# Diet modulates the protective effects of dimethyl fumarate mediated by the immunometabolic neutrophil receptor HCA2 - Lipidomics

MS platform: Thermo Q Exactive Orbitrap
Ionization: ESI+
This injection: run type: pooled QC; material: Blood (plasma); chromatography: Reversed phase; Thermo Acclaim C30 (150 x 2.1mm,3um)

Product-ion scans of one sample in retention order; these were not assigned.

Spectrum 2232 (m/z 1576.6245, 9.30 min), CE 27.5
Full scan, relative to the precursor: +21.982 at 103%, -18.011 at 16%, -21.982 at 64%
strong (>30%): 146.9823 597.4888 623.5042 184.0747 624.5084
medium (5-30%): 806.5723 621.4870 647.5024 780.5579 747.5093 575.5058 721.4840 1510.2135 722.4895 601.5219 598.4927 781.5470 1081.6677 576.5134 297.3890 436.0196 309.1158 198.0884 221.1913 203.0518 184.0879 251.4265 194.1320 173.3330
weak (<5%): 111.0166

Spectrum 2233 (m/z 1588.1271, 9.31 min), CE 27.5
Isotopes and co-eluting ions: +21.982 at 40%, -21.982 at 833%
strong (>30%): 146.9823 597.4875 623.4985 647.5026 621.4869 747.5007 721.4839 745.4826 780.5512
medium (5-30%): 771.4894 806.5712 507.8251 598.4907 601.5184 575.5018 804.5510 738.1767 1124.5300 198.0897 184.0737 182.2574 165.7893 146.1219 127.2494 109.8836

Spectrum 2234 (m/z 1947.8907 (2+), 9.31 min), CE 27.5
strong (>30%): 780.5554 721.4804 597.4882 806.5744 781.5578 623.5004 747.4965 807.5812
medium (5-30%): 722.4863 598.4942 575.5050 601.5248 748.4916 782.5651 1315.7157 624.5112 639.1826 776.6772 693.3048 678.9286 282.7566 474.0695 492.5425 332.9603

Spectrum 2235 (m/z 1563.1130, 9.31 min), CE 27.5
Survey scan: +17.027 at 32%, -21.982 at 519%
strong (>30%): 597.4888 146.9821 721.4738 622.4907 621.4901 623.5061 780.5569
medium (5-30%): 804.5670 575.5082 747.5011 598.4878 1292.2089 184.0736 342.4071 366.6615 290.2388 292.1018 187.4032 131.2059 109.4201 151.4083 152.3801 145.3570 119.1836

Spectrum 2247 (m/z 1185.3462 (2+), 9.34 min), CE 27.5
strong (>30%): 623.5026 806.5696 747.4952 597.4875 780.5524 721.4803 624.5060
medium (5-30%): 807.5723 601.5217 748.5009 598.4908 781.5572 575.5029 722.4860 602.5263 198.0888 465.2392
weak (<5%): 623.6063 576.5106 621.4935 1528.3322 599.4963 320.6125 648.4958 822.2403 622.4912 553.8790 351.6454 344.9286 248.0127 301.8392 455.4846 209.9046 415.2228 203.4558 210.3826

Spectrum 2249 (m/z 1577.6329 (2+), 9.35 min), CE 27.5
strong (>30%): 623.5027 806.5708 747.4942 780.5516 597.4858
medium (5-30%): 807.5703 624.5074 721.4777 748.4993 781.5582 601.5221 621.4842 575.5078 625.5132 722.4794 465.2342 1001.9865 830.5586 648.5073 662.6440 602.5215 920.3835 1315.1602 598.4958 782.5576 270.3849

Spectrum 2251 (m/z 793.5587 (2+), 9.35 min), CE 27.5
strong (>30%): 184.0741 610.4930
medium (5-30%): 185.0768 222.0138 891.5308 146.9820 353.2158 729.2192 557.2943 707.8127 396.2039 149.4277 156.1897 171.8056 144.8964

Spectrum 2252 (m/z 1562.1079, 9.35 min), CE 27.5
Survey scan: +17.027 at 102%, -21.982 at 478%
strong (>30%): 621.4846 597.4850 146.9818 745.4791 780.5577 804.5483
medium (5-30%): 575.5043 184.0734 1397.4934 721.4810 937.5455 797.8796 304.4306 346.6089 303.1748 281.0874 242.5710 181.0261 146.9915

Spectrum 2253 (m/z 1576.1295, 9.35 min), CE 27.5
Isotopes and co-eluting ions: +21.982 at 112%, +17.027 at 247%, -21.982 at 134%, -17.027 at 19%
strong (>30%): 146.9821 184.0745 623.4995 721.4861 597.4869 747.4913 780.5534 806.5706
medium (5-30%): 774.2755 598.4819 588.2991 1280.4866 1018.8681 836.1216 495.9398 479.9615 188.0095 246.0347 241.1513 174.6170 192.8398 162.1407

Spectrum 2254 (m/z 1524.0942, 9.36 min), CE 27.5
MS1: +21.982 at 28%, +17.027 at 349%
strong (>30%): 184.0740
medium (5-30%): 146.9824 861.7480
weak (<5%): 1472.8167 125.0000 244.9216 540.0372 295.4499 430.1125 142.8567 154.6401 131.6224 121.5550

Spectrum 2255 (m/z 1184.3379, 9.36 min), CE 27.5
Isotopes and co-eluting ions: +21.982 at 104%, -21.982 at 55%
strong (>30%): 91.9492 146.9825 597.4827 91.9557
medium (5-30%): 86.0966 507.8120 704.9587 621.4845 715.5640 804.5186 768.1542 623.5023 724.2889 494.7133 744.3315 575.4995 711.1597 896.7524 315.1777 122.9858 111.1341 462.7354

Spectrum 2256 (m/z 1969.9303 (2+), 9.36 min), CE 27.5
strong (>30%): 623.5016 806.5638 780.5518 747.5013 597.4929 721.4833 807.5744 624.5110 781.5613 748.5041
medium (5-30%): 601.5218 647.4972 722.5009 2534.5173 3611.7781 598.4993 731.2771 1139.7479 458.8957

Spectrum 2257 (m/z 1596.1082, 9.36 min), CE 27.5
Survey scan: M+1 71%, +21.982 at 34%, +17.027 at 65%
strong (>30%): 184.0740 146.9818
medium (5-30%): 597.4862 806.5725 507.8120 507.8872 1168.4491 1316.8853 598.4886 728.2850 912.8599 537.8409 415.3364 278.6443 187.8678 349.7904 221.6913 191.0144 133.4795

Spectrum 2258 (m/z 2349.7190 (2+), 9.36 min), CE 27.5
strong (>30%): 623.5034 780.5557 806.5679 747.5032 721.4870 597.4916 1602.5004 807.5787 507.8473 781.5595 4322.8813 3653.6948 1312.5549 748.5038 696.7587
medium (5-30%): 776.8173 601.5190 523.6689 575.5021 530.2471 413.7406 354.6941

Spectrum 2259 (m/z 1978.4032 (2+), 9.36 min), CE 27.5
strong (>30%): 780.5519 597.4839 721.4791 781.5580 623.5057 806.5691 807.5769 747.4949 722.4864 598.4920
medium (5-30%): 2752.9585 2139.8042 1634.5176 1285.1124 1549.4750 575.5016 748.4984 636.6194 884.1281 330.6794

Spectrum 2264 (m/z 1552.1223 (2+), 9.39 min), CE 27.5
strong (>30%): 780.5576 597.4845 806.5720 721.4810 781.5610 598.4929 722.4812 623.5074
medium (5-30%): 624.5071 747.4987 645.8114 240.7915 433.3543

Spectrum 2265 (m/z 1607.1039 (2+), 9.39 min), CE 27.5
strong (>30%): 780.5549 781.5549 597.4898 721.4811 722.4864 598.4945
medium (5-30%): 623.5074 806.5671 1724.6965 807.5740 624.4975 748.5047 747.5026 902.1594 1437.8136 939.4012 909.0239 335.7515 335.7891 241.5855

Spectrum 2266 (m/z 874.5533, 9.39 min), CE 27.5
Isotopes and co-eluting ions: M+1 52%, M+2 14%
strong (>30%): 146.9823 623.5029 86.0967 747.4955
medium (5-30%): 601.5203 806.5701 91.9534
weak (<5%): 465.2377 81.0701 188.0095 67.0547 601.4291 524.3068 109.1020 502.3297 83.0546 623.5972 164.9936 634.2275 206.7706 155.9157 95.0859 204.9002 486.4901

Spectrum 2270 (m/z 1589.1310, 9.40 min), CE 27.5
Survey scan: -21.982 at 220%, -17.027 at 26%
strong (>30%): 146.9822 623.5046 597.4910 622.4944
medium (5-30%): 647.5036 747.5033 624.5065 598.4892 780.5605 806.5743 807.5839 722.4853 507.3745 184.0733 399.7449 300.3752 222.0793 160.1457

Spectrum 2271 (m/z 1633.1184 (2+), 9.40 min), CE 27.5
strong (>30%): 806.5687 721.4813 780.5545 623.5093 747.4968 597.4861 781.5549 722.4832 624.5076 807.5710 598.4906
medium (5-30%): 748.5000 1527.1533 601.5243 2458.8792 2586.1338 1135.8612 1718.7349 314.8965 266.9112

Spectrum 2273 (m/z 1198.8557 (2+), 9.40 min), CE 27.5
strong (>30%): 623.5010 747.4980 806.5661 624.5074
medium (5-30%): 807.5760 601.5146 748.4946 900.0197 780.5518 951.3196 556.6364 739.9335 326.7335

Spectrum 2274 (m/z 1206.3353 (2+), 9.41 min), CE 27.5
strong (>30%): 780.5516 721.4776 597.4870 623.5031 806.5718 598.4924 781.5599
medium (5-30%): 747.5051 807.5790 722.4849 575.5082 954.0536 1552.4783 477.5420 862.7021 186.8468 202.2188 173.6509

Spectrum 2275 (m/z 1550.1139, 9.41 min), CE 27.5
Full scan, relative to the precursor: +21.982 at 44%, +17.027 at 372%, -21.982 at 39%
strong (>30%): 184.0739 146.9817
medium (5-30%): 597.4868 721.4846 781.5632 598.4917 1406.6327 684.4929 920.2532 1014.1897 528.4075 510.9042 585.7355 828.9200 292.5964 345.7194 317.9223 129.8401 180.1967 185.5446 140.3051 151.5762 154.9379

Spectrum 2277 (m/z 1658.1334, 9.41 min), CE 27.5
strong (>30%): 623.5010 747.5029 146.9816 806.5720
medium (5-30%): 598.4878 241.2201 289.5132 377.9574 282.5752 162.0598 163.9017 138.1816 122.6983

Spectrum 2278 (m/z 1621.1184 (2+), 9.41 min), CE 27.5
strong (>30%): 623.5031 780.5500 1987.9800 806.5651 823.6596 721.4795 829.6954 827.4767 487.4418 313.0525 301.7730 413.5425 322.9190 261.6273

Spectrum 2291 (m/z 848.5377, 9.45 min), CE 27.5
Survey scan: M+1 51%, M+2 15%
strong (>30%): 146.9823 597.4875 721.4805 86.0967
medium (5-30%): 780.5530 575.5051 184.0753
weak (<5%): 91.9541 95.0857 91.9483 164.9926 465.2367 681.4211 694.2311 185.0780 184.0884

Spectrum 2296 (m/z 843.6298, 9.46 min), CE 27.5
strong (>30%): 146.9823 592.5312 184.0740
medium (5-30%): 86.0967 716.5241 570.5494 775.5983
weak (<5%): 91.9506 185.0776 660.5095 188.0086 474.2984 775.4728 81.0708 691.7817 829.1756 164.9919 225.2219 695.4175 67.0543 711.0374

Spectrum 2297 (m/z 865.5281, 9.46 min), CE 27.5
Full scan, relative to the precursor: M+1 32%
strong (>30%): 91.9532 682.5516 146.9824 597.4841 86.0970
medium (5-30%): 575.5006 780.5499 459.7247 176.8738 103.1020 570.1352 844.6682 388.0944 123.0288

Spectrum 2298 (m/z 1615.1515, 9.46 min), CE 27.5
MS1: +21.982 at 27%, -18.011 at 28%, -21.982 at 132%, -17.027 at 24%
strong (>30%): 146.9822 592.5306 623.5065 775.5969
medium (5-30%): 647.5090 1056.8867 593.3468 1123.3230 744.9976 184.0743 366.4631 299.1880 407.7240 357.2111 201.6085 115.4679 125.1026

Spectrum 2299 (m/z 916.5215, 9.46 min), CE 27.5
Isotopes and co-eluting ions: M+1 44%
strong (>30%): 146.9825 597.4867 91.9490 86.0967 780.5573 815.1151 314.7648 90.0013
medium (5-30%): 562.2325 592.7633 528.7295 484.3094 80.8900

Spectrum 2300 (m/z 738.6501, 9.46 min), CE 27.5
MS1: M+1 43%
strong (>30%): 184.0739
medium (5-30%): 91.9504
weak (<5%): 86.0966 164.0094 120.9665 259.2562 700.1222 138.9331 89.8856 174.0013

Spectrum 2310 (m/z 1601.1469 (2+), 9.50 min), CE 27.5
strong (>30%): 775.5945 592.5351 716.5283 780.5525 776.6026
medium (5-30%): 777.6077 717.5135 570.5488 721.4770 597.4858 504.2919 1119.9657 526.7684 289.5075 401.2419 353.0654 270.7656 297.8111 258.8014 254.0906

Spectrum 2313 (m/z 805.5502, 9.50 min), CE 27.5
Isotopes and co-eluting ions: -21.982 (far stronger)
strong (>30%): 146.9822 184.0739 622.4871 91.9489 86.0968
medium (5-30%): 222.0141 369.1722 82.0129

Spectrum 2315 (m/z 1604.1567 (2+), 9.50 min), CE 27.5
strong (>30%): 775.5995 592.5351 716.5217 776.6005 2028.4530 593.5363 2242.3457 1857.9287 1117.3807
medium (5-30%): 641.0315 478.5088 404.9597 416.2997 463.9273

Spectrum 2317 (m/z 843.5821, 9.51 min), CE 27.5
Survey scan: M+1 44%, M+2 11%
strong (>30%): 146.9822 592.5314 86.0967 716.5237 184.0740
medium (5-30%): 775.5977 570.5487
weak (<5%): 474.2966 91.9536 533.3690 95.0862 809.5137 413.8976 555.3427 71.0860

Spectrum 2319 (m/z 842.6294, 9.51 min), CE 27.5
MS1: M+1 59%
strong (>30%): 184.0740
medium (5-30%): 146.9821 91.9519 86.0969
weak (<5%): 659.5012 591.5219 665.8626 89.0349 265.0403 150.1931 125.0000 76.0161 78.9859

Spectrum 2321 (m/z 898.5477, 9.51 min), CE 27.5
strong (>30%): 647.5032 146.9820 771.4944
medium (5-30%): 91.9489 86.0967 91.9551 830.5610 625.5139 769.3871 71.9444 693.7372 669.4555 455.2547 648.0869 183.1754 74.8966 73.0124

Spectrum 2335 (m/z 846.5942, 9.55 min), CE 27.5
strong (>30%): 184.0738
medium (5-30%): 91.9505 86.0967 162.9565 91.9556 659.3763 770.6879 130.8300 111.1463 175.9708 276.9886 287.8530 173.0758 60.0590

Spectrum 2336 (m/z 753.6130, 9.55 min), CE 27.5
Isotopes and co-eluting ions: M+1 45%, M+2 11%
strong (>30%): 184.0740
weak (<5%): 86.0967 124.9999

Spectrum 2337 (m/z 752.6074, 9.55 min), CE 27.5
strong (>30%): 184.0740
weak (<5%): 86.0967 125.0004 60.0813
